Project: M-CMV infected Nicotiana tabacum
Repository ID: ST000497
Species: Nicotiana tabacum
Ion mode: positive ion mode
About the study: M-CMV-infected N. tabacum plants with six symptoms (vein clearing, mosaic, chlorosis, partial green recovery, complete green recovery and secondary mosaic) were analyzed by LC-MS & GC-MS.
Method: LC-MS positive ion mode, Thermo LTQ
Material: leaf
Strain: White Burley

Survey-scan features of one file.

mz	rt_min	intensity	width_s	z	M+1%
850.7	6.08	3.4e4	3	1	79
821.9	6.08	3.3e4	3	-	-
462.3	6.08	3.0e4	4	1	28
983.8	6.08	2.5e4	4	1	70
639.7	6.08	2.4e4	5	-	-
638.5	6.08	2.3e4	3	-	-
938.0	6.08	2.3e4	3	-	-
898.7	6.08	2.2e4	4	1	68
640.5	6.08	2.0e4	5	1	63
780.2	6.08	1.9e4	4	-	-
817.7	6.08	1.7e4	8	-	-
615.5	6.08	1.6e4	3	-	-
654.0	6.08	1.6e4	2	-	-
635.6	6.08	1.5e4	5	-	-
846.6	6.08	1.4e4	5	-	-
781.9	6.08	1.4e4	4	-	-
747.8	6.08	1.4e4	6	-	-
717.5	6.08	1.2e4	8	1	68
762.8	6.08	1.2e4	3	1	63
909.6	6.09	3.4e4	6	1	56
981.3	6.09	2.7e4	2	-	-
649.3	6.09	2.5e4	2	1	48
977.9	6.09	2.3e4	5	-	-
935.8	6.09	2.3e4	4	1	72
614.5	6.09	2.2e4	4	-	-
778.9	6.09	1.8e4	4	-	-
917.8	6.09	1.7e4	6	-	-
629.6	6.09	1.6e4	3	-	-
972.5	6.09	1.6e4	3	-	-
585.8	6.09	1.5e4	4	-	-
974.7	6.09	1.4e4	5	-	-
968.9	6.09	1.3e4	7	-	-
537.3	6.09	1.3e4	5	-	-
916.6	6.09	1.3e4	5	-	-
861.6	6.09	1.3e4	6	-	-
764.6	6.09	1.2e4	3	-	-
636.5	6.09	1.2e4	3	-	-
822.7	6.09	4.3e4	4	-	-
785.8	6.09	3.7e4	2	-	-
847.8	6.09	2.7e4	5	-	-
